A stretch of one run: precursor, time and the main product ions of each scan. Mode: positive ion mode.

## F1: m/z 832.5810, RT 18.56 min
184.0138;1000, 648.5289;68, 649.4816;33, 771.4679;45, 772.5493;514, 773.5068;219

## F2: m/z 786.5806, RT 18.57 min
124.9997;46, 184.0733;1000, 185.0768;422, 186.0776;411, 187.0812;89, 645.4849;49

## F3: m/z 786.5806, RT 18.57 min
184.0319;1000, 185.0539;411, 186.0362;423, 187.1091;102, 188.0493;20, 645.5375;231, 743.5170;276

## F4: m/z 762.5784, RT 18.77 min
124.9997;52, 184.0734;1000, 185.0769;399, 186.0776;378, 187.0812;74

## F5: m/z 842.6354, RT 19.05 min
95.9341;34, 145.8216;36, 146.9820;238, 184.0733;1000, 313.7295;36, 319.0907;34, 362.3914;37, 455.8176;42, 500.2594;38, 518.2054;36, 561.3546;37, 637.5161;151, 659.5007;857, 783.4925;99

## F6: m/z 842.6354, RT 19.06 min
184.0686;33, 659.5305;102, 783.4903;973, 784.5901;1000

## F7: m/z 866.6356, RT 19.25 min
478.4244;33, 502.4130;51, 528.3843;132, 584.5145;31, 601.6292;21, 610.4244;44, 806.6384;244, 807.6463;79, 808.6530;1000

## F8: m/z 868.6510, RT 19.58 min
309.3586;27, 462.3040;34, 463.3526;29, 528.2528;41, 685.4526;82, 808.4435;227, 809.4701;148, 810.5970;1000, 832.6017;24, 833.7379;23, 850.9235;29

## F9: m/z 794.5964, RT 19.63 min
184.0596;1000, 185.0439;195, 186.0429;46, 526.3972;47, 527.3720;78, 528.3907;28, 553.3650;25, 611.5447;76, 735.5463;440

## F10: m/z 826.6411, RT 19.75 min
184.0701;244, 462.3250;145, 464.3362;108, 627.6631;94, 643.4802;108, 685.1819;64, 764.6694;125, 766.5780;66, 767.4941;1000, 768.5524;869, 791.6057;60, 794.7081;53, 795.5943;93, 808.7075;77

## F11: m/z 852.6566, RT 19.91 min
464.4320;109, 465.4221;58, 490.5060;114, 669.0983;68, 669.7409;99, 792.6951;381, 793.6301;1000, 794.6299;781, 802.3419;50, 816.6868;128, 817.7497;56, 823.2258;78, 834.7247;140, 835.5634;66

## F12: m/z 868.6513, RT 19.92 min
123.8646;29, 125.0004;43, 129.1192;30, 184.0731;1000, 359.8651;35, 366.6549;36, 387.2404;33, 397.3220;35, 648.3718;34, 697.8762;36, 774.8922;30, 839.5175;34, 840.4067;39, 855.2680;29

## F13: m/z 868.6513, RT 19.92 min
184.1101;36, 464.4559;30, 490.4719;47, 554.5546;20, 685.6191;34, 808.6837;53, 809.6454;105, 810.6635;1000, 818.7016;51, 832.7277;23, 849.8375;21

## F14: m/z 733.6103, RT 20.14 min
184.0550;1000, 185.0499;170, 186.0475;21, 714.6887;128, 715.6473;42

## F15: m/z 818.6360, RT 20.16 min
184.1471;180, 677.4586;26, 758.7432;47, 759.6186;115, 760.6380;1000

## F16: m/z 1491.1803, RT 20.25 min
713.6482;21, 731.6025;548, 745.6755;30, 760.6470;829, 774.6670;92, 943.6802;1000, 944.4431;32

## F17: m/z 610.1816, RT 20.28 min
147.0658;86, 149.0450;144, 221.0845;380, 239.0951;70, 266.9992;219, 281.0513;272, 285.0097;220, 299.0619;111, 326.9662;48, 344.9769;35, 355.0702;1000, 400.9849;200, 415.0369;96, 418.9954;35

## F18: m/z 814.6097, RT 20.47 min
124.9997;39, 184.0733;1000, 185.0769;404, 186.0777;376, 187.0812;78, 673.5168;40

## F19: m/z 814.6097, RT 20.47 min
184.0770;1000, 185.0658;427, 186.0486;386, 187.0502;74, 527.3982;30, 673.5875;175, 771.5731;196

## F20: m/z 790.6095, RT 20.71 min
124.9997;41, 184.0733;1000, 185.0768;424, 186.0775;428, 187.0811;88

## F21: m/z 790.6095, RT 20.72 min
184.0582;1000, 185.0152;436, 186.0173;408, 187.0369;97

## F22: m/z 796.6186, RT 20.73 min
183.9974;684, 490.4304;21, 737.6496;18, 796.6165;1000

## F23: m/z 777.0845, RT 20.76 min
184.0302;1000, 185.1388;313, 186.1847;140, 387.3331;22, 390.3613;139, 416.1891;34, 511.2700;22, 512.4169;43, 652.6595;123

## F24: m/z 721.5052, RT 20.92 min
124.9998;24, 184.0733;1000, 185.0768;224, 186.0775;123, 280.2997;75, 281.3034;51

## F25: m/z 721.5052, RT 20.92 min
184.0254;1000, 185.0506;239, 186.0588;109, 280.2374;178, 281.3380;36, 283.2983;24, 480.3557;32, 575.6339;50, 596.6404;39, 597.5335;146, 598.5582;46, 663.5146;63, 703.5781;26, 705.5246;45

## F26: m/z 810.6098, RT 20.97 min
184.0383;1000, 185.0284;65, 625.5577;21, 626.5534;77, 627.5966;48, 749.6144;39, 750.5797;543, 751.5632;319, 791.7024;29, 792.7200;125

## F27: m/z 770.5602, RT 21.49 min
184.1111;289, 502.3474;27, 629.5945;1000, 630.4053;143

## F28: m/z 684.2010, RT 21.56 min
147.0657;116, 149.0449;179, 207.0325;119, 221.0844;400, 225.0430;170, 266.9991;115, 281.0511;186, 285.0096;106, 299.0619;77, 341.0177;1000, 355.0701;537, 359.0285;419, 400.9847;146, 429.0884;308

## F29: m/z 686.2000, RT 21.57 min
149.0449;383, 221.0844;623, 225.0431;290, 281.0512;230, 341.0176;1000, 342.0182;639, 343.0154;879, 355.0702;518, 356.0704;333, 357.0678;449, 359.0285;412, 360.0291;274, 361.0261;366, 431.0869;344

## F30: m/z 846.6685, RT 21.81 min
184.0784;159, 786.6815;90, 787.7263;109, 788.6963;1000, 846.6708;21

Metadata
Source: Homo sapiens
Preparation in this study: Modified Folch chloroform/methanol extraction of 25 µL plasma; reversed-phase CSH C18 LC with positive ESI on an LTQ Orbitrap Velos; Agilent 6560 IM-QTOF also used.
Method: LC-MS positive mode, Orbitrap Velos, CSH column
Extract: modified Folch chloroform/methanol
Material: plasma
Title: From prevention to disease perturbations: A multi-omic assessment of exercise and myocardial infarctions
